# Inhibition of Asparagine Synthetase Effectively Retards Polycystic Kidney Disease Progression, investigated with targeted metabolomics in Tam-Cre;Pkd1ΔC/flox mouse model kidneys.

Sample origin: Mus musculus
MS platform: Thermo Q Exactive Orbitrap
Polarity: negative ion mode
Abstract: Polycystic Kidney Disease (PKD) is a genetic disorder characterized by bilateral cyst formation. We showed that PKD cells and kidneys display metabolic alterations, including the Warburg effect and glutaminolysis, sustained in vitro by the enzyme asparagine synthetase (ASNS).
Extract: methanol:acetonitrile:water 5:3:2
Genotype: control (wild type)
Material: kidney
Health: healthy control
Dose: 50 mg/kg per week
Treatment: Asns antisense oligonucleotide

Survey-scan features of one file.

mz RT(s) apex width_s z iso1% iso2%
288.127 107 8.9e4 2 - - -
191.075 107 6.7e5 1 - - -
186.077 107 4.5e5 2 - - -
79.957 107 4.3e5 2 - - -
345.171 107 4.0e5 1 - - -
253.051 107 3.8e5 2 - - -
318.138 107 3.2e5 2 - - -
365.182 107 2.7e5 1 - - -
479.102 107 2.7e5 1 - - -
200.129 107 2.6e5 1 - - -
162.023 107 2.2e5 2 - - -
157.087 107 2.1e5 4 - - -
277.156 107 1.8e5 2 - - -
203.129 107 1.8e5 1 - - -
347.135 107 1.3e5 3 - - -
143.071 107 8.6e4 16 - - -
335.023 108 9.3e5 1 - - -
329.161 108 7.3e5 1 - - -
271.155 108 7.1e5 2 - - -
421.137 108 6.6e5 1 - - -
375.131 108 5.5e5 1 - - -
347.207 108 5.2e5 1 - - -
535.219 108 3.8e5 1 - - -
198.083 108 3.7e5 1 - - -
305.161 108 3.1e5 2 - - -
259.028 108 2.9e5 2 - - -
407.155 108 2.1e5 2 - - -
477.235 108 1.9e5 1 - - -
367.213 108 1.8e5 3 - - -
348.149 108 1.5e5 3 - - -
541.265 108 1.5e5 1 - - -
317.197 108 1.4e5 2 - - -
411.203 108 1.3e5 3 - - -
437.182 108 1.3e5 1 - - -
374.164 108 1.0e5 2 - - -
441.213 108 1.0e5 2 - - -
221.082 108 9.4e5 1 - - -
433.154 108 9.4e5 1 - - -
215.129 108 8.6e5 1 - - -
356.104 108 8.5e5 1 - - -
431.192 108 8.4e5 1 1 20 -
445.208 108 7.6e5 1 - - -
287.150 108 5.5e5 2 - - -
290.143 108 5.4e5 1 1 17 -
511.149 108 4.6e5 1 - - -
286.166 108 4.5e5 1 - - -
441.107 108 4.2e5 1 - - -
296.082 108 3.6e5 1 - - -
391.125 108 3.2e5 1 - - -
274.112 108 3.0e5 1 - - -
381.029 108 2.8e5 1 - - -
517.285 108 2.4e5 1 - - -
285.134 108 2.4e5 2 - - -
507.224 108 2.2e5 1 - - -
97.041 108 2.1e5 15 - - -
379.013 108 2.1e5 2 - - -
346.133 108 2.1e5 1 - - -
469.138 108 2.0e5 1 - - -
403.197 108 1.9e5 2 - - -
464.183 108 1.9e5 1 - - -
225.113 108 1.8e5 2 - - -
378.159 108 1.8e5 2 - - -
405.140 108 1.8e5 1 - - -
307.159 108 1.7e5 2 - - -
79.957 108 1.7e5 2 - - -
413.218 108 1.6e5 2 - - -
355.176 108 1.6e5 2 - - -
404.193 108 1.5e5 2 - - -
231.124 108 1.5e5 2 - - -
389.182 108 1.5e5 4 - - -
329.197 108 1.5e5 3 - - -
175.025 108 1.4e5 3 - - -
134.047 108 1.4e5 2 - - -
229.018 108 1.4e5 2 - - -
347.186 108 1.4e5 3 - - -
413.182 108 1.3e5 3 - - -
169.087 108 1.2e5 4 - - -
443.229 108 1.2e5 3 - - -
331.176 108 1.2e5 5 - - -
441.177 108 1.1e5 2 - - -
159.103 108 1.1e5 2 - - -
224.129 108 9.8e4 2 - - -
406.191 108 8.9e4 2 - - -
255.124 108 8.1e4 8 - - -
364.997 108 7.6e5 1 - - -
360.149 108 6.1e5 1 - - -
106.041 108 5.7e5 2 - - -
527.144 108 5.6e5 1 - - -
317.161 108 5.0e5 1 - - -
269.045 108 4.5e5 1 - - -
445.244 108 4.1e5 2 - - -
555.175 108 4.1e5 1 - - -
359.186 108 3.9e5 1 - - -
423.076 108 3.7e5 1 - - -
206.098 108 3.6e5 1 - - -
299.198 108 2.9e5 1 - - -
591.323 108 2.4e5 1 - - -
216.854 108 2.1e5 1 - - -
315.181 108 2.1e5 2 - - -
275.150 108 1.8e5 2 - - -
